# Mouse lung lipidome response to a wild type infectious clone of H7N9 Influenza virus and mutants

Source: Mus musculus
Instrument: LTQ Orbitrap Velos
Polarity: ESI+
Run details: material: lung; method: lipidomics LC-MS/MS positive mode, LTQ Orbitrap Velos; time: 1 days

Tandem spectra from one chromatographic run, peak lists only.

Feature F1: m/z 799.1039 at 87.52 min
100.1126 10
123.0418 8
146.9814 23
164.0097 8
181.0831 9
184.0734 100
195.0318 8
195.0975 7
282.8033 7
311.1422 7
314.9261 11
429.0668 59
436.7832 8
466.8640 7
739.5588 13
740.5687 8
755.5087 8
780.7368 9

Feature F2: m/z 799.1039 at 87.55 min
184.0017 21
429.1916 19
605.2012 16
627.5112 14
655.5356 12
657.6274 16
669.3634 16
724.4059 13
725.5082 17
738.8236 19
739.5530 100
740.6693 50
741.6013 22
755.5409 28
756.7599 12
780.7733 52
781.7793 92
782.6682 11

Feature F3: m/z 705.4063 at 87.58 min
90.8917 3
100.1126 3
123.0421 5
181.0832 6
184.0731 46
185.0778 4
195.0983 6
197.0785 7
211.0917 4
259.0647 100
295.1520 4
311.0676 4
318.2483 3
325.1673 4
453.2147 8
469.3275 22
579.3627 10
579.9664 4

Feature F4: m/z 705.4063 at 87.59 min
183.9703 4
259.0029 53
469.3517 100
470.2829 2
517.4517 3
531.3900 2
573.3110 3
575.3810 2
579.3591 7
631.4557 5
645.4497 8
647.4601 4
659.6238 3
687.5329 21
688.6197 3

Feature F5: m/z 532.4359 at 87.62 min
197.1078 5
297.0613 4
326.2689 4
400.2495 4
403.2379 4
431.2267 5
433.3111 31
444.4656 6
445.3521 6
471.1558 4
472.3547 16
473.3021 5
474.1847 4
475.2341 5
496.3331 6
497.3971 7
514.3790 56
515.3895 100

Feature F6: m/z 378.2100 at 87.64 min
97.0645 89
99.0446 54
100.1124 58
123.0799 69
159.1056 35
184.9817 35
187.8754 37
233.0776 36
240.8381 41
290.2510 50
298.8368 37
320.0034 48
360.2581 100

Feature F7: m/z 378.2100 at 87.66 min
99.0499 17
100.1109 19
111.1523 13
112.9314 14
115.0486 9
123.0259 13
141.0430 9
248.1358 8
279.0690 13
291.2429 10
318.1429 15
319.0484 10
320.1115 19
336.1767 10
342.2113 12
359.4354 13
360.2426 100
361.2688 57

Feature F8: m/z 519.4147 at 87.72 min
195.1101 9
255.0960 15
313.2125 17
327.2824 8
371.2230 9
387.2429 10
419.2444 8
431.4071 10
443.3694 12
445.3724 13
459.3441 28
461.2852 22
483.3741 12
500.6525 21
501.4523 100
502.4253 26
503.1633 12
519.4172 89

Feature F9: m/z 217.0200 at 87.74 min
111.1389 7
115.0762 12
129.1096 6
133.1736 3
147.0754 7
150.0546 4
154.9903 43
157.0582 85
157.9384 33
159.0389 10
160.9412 4
173.0685 70
175.0840 23
175.9670 54
185.1679 9
189.0335 13
199.0244 100
200.0679 5

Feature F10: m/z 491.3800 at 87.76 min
193.0923 6
329.1866 8
361.2923 7
392.2803 10
403.2474 20
407.3946 6
417.3308 14
429.4700 7
431.2887 32
432.3127 6
433.2723 19
435.0890 17
450.1138 10
455.2275 14
473.3788 100
474.2712 24
482.9973 14
491.3856 57

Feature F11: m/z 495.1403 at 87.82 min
259.0649 100
327.0782 2
383.1409 11
439.2032 20

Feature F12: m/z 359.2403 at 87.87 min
123.0916 28
137.0958 14
211.0869 11
229.1254 16
237.0757 13
247.2323 20
271.1599 49
285.2286 17
299.1160 65
301.2781 14
303.2587 16
313.3390 25
314.2869 21
317.1874 19
324.2423 11
331.2703 13
341.2543 100
342.2242 76

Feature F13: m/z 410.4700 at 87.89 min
100.1364 7
216.9127 100
217.8717 6
279.1467 10
311.1889 6
323.1550 9
325.0817 5
329.3557 5
350.2506 23
351.1967 12
352.2433 10
353.1766 9
364.3018 7
369.0554 6
374.4097 14
375.2627 8
392.2588 68
393.2455 49

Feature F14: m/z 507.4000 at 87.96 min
271.1960 5
319.2098 4
335.2643 4
349.2696 5
365.3385 4
375.2921 6
419.3079 8
433.3261 7
445.4872 5
447.2858 29
448.3916 10
449.3474 14
450.0317 26
462.2992 47
465.4591 4
471.4653 10
489.4079 100
490.3102 16

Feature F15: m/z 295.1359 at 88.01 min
123.0572 7
135.1645 3
137.1125 5
149.1226 4
159.0974 3
165.1779 2
176.9631 4
179.0737 3
181.1157 5
221.1114 4
235.1190 14
237.0686 100
249.1770 5
253.1362 6
259.1992 9
267.2606 3
277.1926 70
278.2344 6

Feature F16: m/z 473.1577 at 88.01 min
103.0753 17
116.9679 19
123.0417 8
181.0821 7
195.0357 100
195.0994 5
197.0793 6
209.0777 9
237.0829 45
255.1201 9
267.1211 12
281.1350 4
296.9417 14
313.1614 4
325.1621 7
341.1562 5
361.1582 10
417.2189 18

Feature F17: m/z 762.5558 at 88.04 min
100.1122 95
124.9999 2
184.0732 100
185.0768 3
495.2652 7
551.3279 14
607.3912 10
663.4496 3

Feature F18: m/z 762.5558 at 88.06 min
184.0180 23
577.6863 3
607.3790 9
663.4507 100
664.4615 3
702.7686 4
704.6926 2
744.5992 12
745.6179 4

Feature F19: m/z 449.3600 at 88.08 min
95.0860 4
95.9980 3
109.1016 5
111.1169 3
123.0801 5
123.1176 4
149.0232 8
150.0265 8
151.0274 4
151.1487 4
361.3027 3
389.1922 3
389.2297 4
389.3418 4
431.3092 4
431.4022 4
444.8894 3
449.3599 100

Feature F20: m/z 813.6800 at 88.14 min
183.9712 100
627.6660 4
628.5707 23
673.6040 6
681.5448 3
683.5603 2
709.6771 3
728.7100 2
736.5934 2
739.3877 3
751.8502 4
753.8235 8
754.7050 9
755.7240 6
756.6479 5
777.6924 3
795.6619 49
796.9039 3

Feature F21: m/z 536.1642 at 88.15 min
100.1121 5
147.0656 6
149.0449 62
167.0554 12
221.0840 13
223.0636 10
225.0428 5
239.0946 6
281.0513 83
299.0619 100
326.9649 8
341.0182 10
344.9765 26
355.0697 2
359.0285 15
415.0367 40
417.8567 4
476.8687 4

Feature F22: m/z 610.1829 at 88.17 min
100.1121 5
149.0448 50
167.0551 8
221.0841 62
225.0426 7
239.0947 26
266.9990 18
268.9779 6
281.0512 32
283.2632 28
285.0095 100
299.0618 41
311.2930 5
344.9762 15
355.0695 90
400.9842 26
415.0369 6
418.9951 15

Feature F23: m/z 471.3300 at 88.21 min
209.0813 26
237.1310 25
255.1887 24
267.2346 19
270.3099 26
271.2553 36
283.2326 16
311.2424 16
323.2007 16
331.2637 28
339.2683 26
341.2324 28
383.2818 37
397.3286 23
411.2909 55
413.2322 25
453.3295 100
454.2939 52

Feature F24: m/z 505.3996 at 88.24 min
269.3295 6
283.1427 11
335.2990 6
345.3776 5
369.2825 5
375.4401 5
387.4462 6
391.2897 6
417.4063 11
421.3503 8
431.3900 13
445.4750 26
447.1470 40
469.3303 11
477.5549 5
487.4412 100
488.3668 28
497.1073 21

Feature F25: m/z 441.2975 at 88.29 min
122.9851 17
221.0819 11
235.1808 12
237.0491 11
253.0600 17
269.1103 31
283.2062 27
309.2049 21
311.1744 20
315.2093 16
353.3289 19
367.2440 27
381.1987 51
382.2619 11
383.2317 15
395.4276 13
423.2772 100
424.3417 46

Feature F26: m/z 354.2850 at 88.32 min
103.0433 100
175.0388 70
336.3888 7
337.1928 30

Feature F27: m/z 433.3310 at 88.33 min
98.9843 100
109.1011 2
149.0233 43
208.9528 12
210.9498 17
212.9466 3
238.9999 2

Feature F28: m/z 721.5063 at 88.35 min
94.9213 5
131.0392 5
151.8150 5
181.0852 5
184.0731 100
185.0771 15
448.7958 5
533.3784 7
544.8064 5
549.3118 5
657.4932 5
663.6729 6

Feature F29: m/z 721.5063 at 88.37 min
184.0269 46
431.3076 16
477.3314 22
485.4608 29
491.3977 18
573.3257 26
575.4838 27
589.4453 33
591.3945 41
607.5024 22
623.5271 35
633.4729 19
647.4124 65
661.4761 73
663.5084 35
703.0671 48
703.6678 100
704.5004 19

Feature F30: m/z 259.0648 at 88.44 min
156.9395 48
161.1513 8
170.9935 16
175.0668 10
185.1323 22
199.0586 28
200.0628 13
201.0006 20
201.8355 13
203.1761 17
213.1667 11
215.1942 8
217.0113 100
223.1495 17
231.1323 14
241.1497 77
242.0866 19
259.0681 13

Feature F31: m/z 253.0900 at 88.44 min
95.0859 2
100.1123 6
108.9267 46
109.1015 3
116.9681 5
123.0803 2
126.9373 11
132.9630 18
149.1328 3
150.9736 5
168.9842 100
179.0679 6
195.0366 5
195.1001 4
211.0310 24
217.1586 3
235.1674 4
235.2036 2

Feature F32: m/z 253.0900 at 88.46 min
123.1393 5
137.0795 2
151.0143 3
165.0791 4
168.9351 10
175.0958 3
177.1146 3
179.1076 5
192.9479 19
194.9754 22
197.0978 3
207.0568 5
210.9701 100
211.7653 4
217.1039 14
225.1820 2
235.1983 61
236.1219 4

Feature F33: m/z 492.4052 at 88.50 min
379.2617 2
393.3724 2
405.3203 4
419.2708 2
433.2685 11
435.2556 7
437.2670 3
447.2611 14
448.3132 100
449.2662 3
450.8263 4
451.8986 3
457.4252 5
475.3521 27
476.3001 8

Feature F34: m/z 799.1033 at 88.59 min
184.0376 16
429.1784 16
553.3757 13
593.4852 15
604.8451 21
657.7294 17
711.0857 18
711.7430 15
725.5448 24
736.6938 14
737.8281 20
739.6454 83
740.6017 67
741.7935 23
755.6407 33
763.6243 15
780.7015 67
781.7533 100

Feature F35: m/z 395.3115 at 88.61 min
109.1236 9
122.9940 13
137.0482 8
151.1251 11
165.0951 7
191.0848 8
193.1966 9
281.1064 9
307.1312 10
321.2256 11
333.3102 8
335.1911 38
337.1965 16
349.3865 7
351.3615 8
359.3759 21
377.2405 100
378.2224 13

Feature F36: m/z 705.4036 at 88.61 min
123.0421 7
181.0836 8
184.0732 41
185.0753 4
195.0975 5
197.0745 3
211.0945 4
253.1409 3
255.1191 8
259.0650 100
309.1613 4
353.8174 3
453.2200 7
469.3292 33
575.9434 3
579.3633 10
608.2968 3
635.0757 3

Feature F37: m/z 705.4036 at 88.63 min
184.0386 4
258.9774 56
259.7674 2
469.3358 100
501.3481 3
559.4099 3
575.2959 3
579.4541 9
617.4721 3
631.5389 3
643.6940 3
645.4879 11
647.4380 3
661.5583 3
686.8057 4
687.5898 17
688.5869 5

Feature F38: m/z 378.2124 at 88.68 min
95.0855 44
97.0647 45
99.0431 39
100.1130 39
106.8543 30
109.1010 54
113.0605 32
123.0801 60
213.2091 25
253.7667 30
280.2895 28
289.7004 29
320.0014 27
336.8699 32
346.4150 35
356.4087 33
360.2052 54
360.2859 100

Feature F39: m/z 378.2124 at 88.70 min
97.1215 11
99.0628 10
100.1390 9
101.0862 11
111.0652 12
112.9667 13
115.0989 11
123.0785 15
141.1561 10
248.1361 12
290.1658 10
318.1001 24
319.1733 18
320.2197 20
321.2497 9
343.1195 14
360.2556 100
361.1325 53

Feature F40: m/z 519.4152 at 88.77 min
195.0169 10
253.1250 8
281.1038 8
313.1777 11
327.3116 10
387.2573 10
420.3915 9
431.3943 9
445.3814 17
457.5199 9
459.2234 37
460.4365 14
461.3846 25
462.3549 8
483.3893 8
501.3850 100
502.3148 22
503.1561 8

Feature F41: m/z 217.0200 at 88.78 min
98.9757 1
111.0440 2
114.0914 1
155.0704 6
157.0959 1
157.9343 1
158.0123 1
159.1163 1
173.0807 4
174.9710 1
175.1116 1
175.9851 2
189.1275 1
199.0993 1
217.0180 100

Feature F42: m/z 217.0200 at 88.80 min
97.0958 8
111.0655 15
115.0557 9
129.0279 15
135.0943 7
143.0978 11
155.0913 27
157.0485 100
158.0436 21
159.1786 16
161.0800 10
171.2236 11
173.1542 63
175.1005 17
175.9618 74
185.1650 13
199.0961 93
200.0318 23

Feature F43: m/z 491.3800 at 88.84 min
255.1386 7
309.1996 7
329.1864 9
333.2864 7
343.3732 6
392.3177 11
403.2917 19
417.3614 10
429.4425 9
431.4495 43
433.3255 22
435.2543 9
445.4741 6
450.0175 10
455.2230 10
473.4138 100
474.3922 16
483.1128 6

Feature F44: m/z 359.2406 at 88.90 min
123.0144 9
197.0380 13
211.0375 17
231.2606 8
237.1367 9
255.2021 10
267.1833 10
271.1533 21
285.1689 29
299.1253 18
300.1518 9
301.2039 12
303.1686 20
313.2485 9
317.0674 14
323.2538 17
341.2066 100
342.2376 32

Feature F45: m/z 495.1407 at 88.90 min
259.0649 100
327.0778 2
383.1409 10
439.2033 20

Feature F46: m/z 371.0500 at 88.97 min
110.9993 6
128.9688 29
146.9965 24
194.9529 21
241.1500 25
255.0004 10
259.1229 91
268.2545 12
295.0170 13
297.2151 7
310.9771 19
313.0508 7
328.9803 100
335.2547 6
352.1528 9
353.1556 49
354.1438 8
355.0558 53

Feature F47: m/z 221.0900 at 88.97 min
102.9524 1
104.9681 3
116.9680 2
118.9837 32
132.9993 2
136.9942 1
160.9269 2
161.0306 29
179.0412 8
221.0878 100

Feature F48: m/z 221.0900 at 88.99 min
109.0549 6
111.0913 5
121.0956 5
123.0043 8
133.1058 6
149.0193 6
151.1289 8
160.9956 46
163.0696 26
164.0597 7
164.9853 26
175.1445 19
177.1936 4
179.0638 16
179.9797 8
193.1723 9
203.1111 100
204.0551 4

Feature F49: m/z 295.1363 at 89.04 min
109.0553 3
123.1237 10
137.1428 4
149.1161 5
177.2247 4
179.1542 5
207.1222 8
221.2172 7
235.1178 16
236.1741 5
237.0921 100
237.9254 4
249.2497 8
253.1729 4
259.2540 8
263.2164 5
277.2148 81
278.1943 7

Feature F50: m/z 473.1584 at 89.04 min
103.0756 16
116.9681 18
123.0418 7
167.1544 4
181.0830 5
195.0359 100
195.0983 5
209.0788 9
237.0828 37
255.1193 12
267.1207 10
296.9424 12
311.1480 4
313.1634 4
325.1604 6
341.1560 6
361.1585 12
417.2184 17

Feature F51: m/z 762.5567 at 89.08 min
100.1122 94
124.9999 2
184.0732 100
185.0771 4
495.2664 7
551.3279 14
607.3907 10

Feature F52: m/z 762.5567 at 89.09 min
183.9652 23
507.1730 3
577.6115 3
607.4142 9
632.3766 2
663.4420 100
677.4288 2
702.6337 4
704.5258 3
727.6262 3
744.6941 9
745.7485 5

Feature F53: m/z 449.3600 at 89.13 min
85.0967 31
86.0993 15
99.0996 22
100.0558 13
141.0490 89
142.0762 62
143.1237 12
289.1524 57
290.1442 93
291.0953 100
307.1619 11
308.1481 28
309.1428 29
389.2763 32
391.2951 10
413.2900 11
431.3314 88
432.2276 11

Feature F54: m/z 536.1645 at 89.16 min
100.1122 4
147.0654 6
149.0448 61
167.0552 13
221.0841 13
223.0634 11
225.0432 4
239.0947 5
281.0511 85
299.0617 100
326.9659 7
341.0178 11
344.9762 24
359.0284 15
415.0365 45
417.8574 5
476.8698 6
503.1061 3

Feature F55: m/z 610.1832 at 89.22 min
100.1122 4
147.0658 2
149.0448 19
167.0550 3
221.0841 30
225.0434 3
239.0947 13
255.2312 2
266.9984 6
281.0513 18
283.2631 11
285.0096 33
299.0619 18
344.9767 6
355.0697 100
400.9843 13
415.0369 9
418.9954 6

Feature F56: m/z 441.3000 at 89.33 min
237.1149 15
251.0905 22
253.0533 18
269.1998 19
283.1959 27
295.1287 12
309.1193 26
311.1843 22
315.1379 19
323.3336 13
325.2235 16
353.1479 25
367.0967 28
381.2097 53
383.2851 16
395.2674 19
423.2803 100
424.3134 38

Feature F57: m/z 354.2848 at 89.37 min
103.0543 100
175.0533 71
336.3856 7
337.2211 30

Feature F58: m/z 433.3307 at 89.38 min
85.1002 32
99.0798 17
127.0480 57
141.0381 68
149.0175 18
208.8864 6
210.9278 7
275.0522 97
289.0674 100
293.1131 32
307.1897 26
318.9820 10
320.8867 58
321.8729 5
322.9051 40
373.2781 5
415.3392 20
416.3644 5

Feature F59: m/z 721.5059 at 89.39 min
100.1122 6
123.0407 7
181.0826 7
184.0731 100
185.0764 17
241.1224 4
274.2485 5
300.9615 4
438.7180 4
462.0287 5
525.5888 4
545.6528 4
561.7427 4
593.7235 4
622.3942 5
650.6448 5

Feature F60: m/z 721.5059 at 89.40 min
184.0518 34
475.3200 21
477.4340 23
493.4144 16
521.4157 17
531.3412 29
533.4996 26
559.3401 16
591.3833 24
607.6462 23
623.5505 24
633.4203 28
647.4308 37
661.4548 90
663.4669 29
702.7838 35
703.5897 100
704.6101 24

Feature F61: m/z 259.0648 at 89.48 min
133.0331 9
137.1744 6
149.1272 6
156.8658 35
163.0479 7
175.1568 8
177.1175 7
187.1766 5
199.0603 42
200.8091 7
213.1772 13
214.1082 12
215.0527 13
217.0455 100
225.1029 6
231.0572 8
241.2101 67
242.1169 50

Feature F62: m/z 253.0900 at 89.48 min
100.1122 6
108.9266 44
109.1013 3
116.9681 5
123.0805 3
126.9371 12
132.9629 17
149.1322 2
150.9733 5
168.9839 100
179.0679 6
193.0024 2
195.0358 6
195.1010 4
211.0306 25
211.1525 2
217.1581 3
235.1668 4

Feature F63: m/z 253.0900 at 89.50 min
123.1052 4
137.1610 4
139.0626 3
165.1068 2
168.9466 10
175.1297 3
177.0732 3
179.0287 6
193.0132 15
194.1014 2
195.0948 16
197.1383 2
207.1027 9
210.9493 100
217.1333 13
225.2220 3
235.1189 55
236.1160 3

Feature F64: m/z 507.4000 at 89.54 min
193.1406 6
377.3693 7
393.2973 8
405.3765 8
419.3682 10
433.3583 10
445.4347 6
446.7845 6
447.4437 38
448.3599 12
449.7474 50
461.5331 13
462.3721 43
463.5128 6
471.5075 14
488.5935 9
489.4865 100
490.3907 14

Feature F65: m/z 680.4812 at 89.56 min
467.1929 4
494.3735 5
568.3184 4
595.3157 5
606.5356 5
608.5133 4
617.7469 4
619.9692 4
620.7430 9
622.4844 7
623.4099 6
624.3768 27
626.9587 7
644.3956 4
645.3847 11
661.6228 8
662.5072 100
663.5179 26

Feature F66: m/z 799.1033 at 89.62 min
184.0229 14
411.0715 13
429.0974 15
525.4378 10
553.5432 11
605.0135 23
657.5640 11
669.4884 17
725.5676 14
739.5234 100
740.6078 57
741.6903 12
755.6030 28
756.7494 11
763.8521 8
780.6832 55
781.7115 72
782.7937 8

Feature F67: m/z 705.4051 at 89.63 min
123.0416 4
137.0575 6
181.0834 7
184.0732 45
195.0980 5
197.0784 6
211.0959 5
255.1201 6
259.0648 100
269.1360 4
449.2861 3
453.2198 7
469.3275 21
484.4547 3
512.9104 4
556.5222 3
579.3586 9
668.3167 3

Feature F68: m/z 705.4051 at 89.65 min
183.9754 4
258.9803 65
469.3152 100
470.1927 3
523.3948 2
559.3380 3
573.4651 5
575.3265 4
579.4648 10
617.2493 4
631.3677 3
645.5460 10
647.4805 5
686.7029 4
687.6785 15
688.5817 3

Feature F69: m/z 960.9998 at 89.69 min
640.5006 5
661.6324 5
691.6625 6
713.6414 6
767.1664 13
787.7095 5
856.0682 8
873.5369 6
884.6891 6
885.7063 7
899.9921 14
900.9004 35
901.7950 6
903.0056 19
915.6936 6
925.9427 17
942.9449 40
943.9446 100

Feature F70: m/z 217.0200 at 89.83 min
109.0138 4
119.1159 12
121.1486 11
129.1340 6
145.0940 5
155.0684 23
157.0324 86
157.9724 29
173.1167 100
174.1695 9
175.0904 48
176.0601 52
183.1126 5
185.2393 5
192.9802 7
199.0414 92
199.9454 16
201.1947 6

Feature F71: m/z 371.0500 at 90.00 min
128.9943 32
147.0139 31
195.0828 21
241.1360 34
255.1088 12
259.1769 89
268.2536 14
295.0687 10
311.1089 13
312.1083 8
313.1543 9
329.0268 100
329.9246 5
335.4097 7
352.2441 12
353.2167 45
354.2192 6
355.1136 55
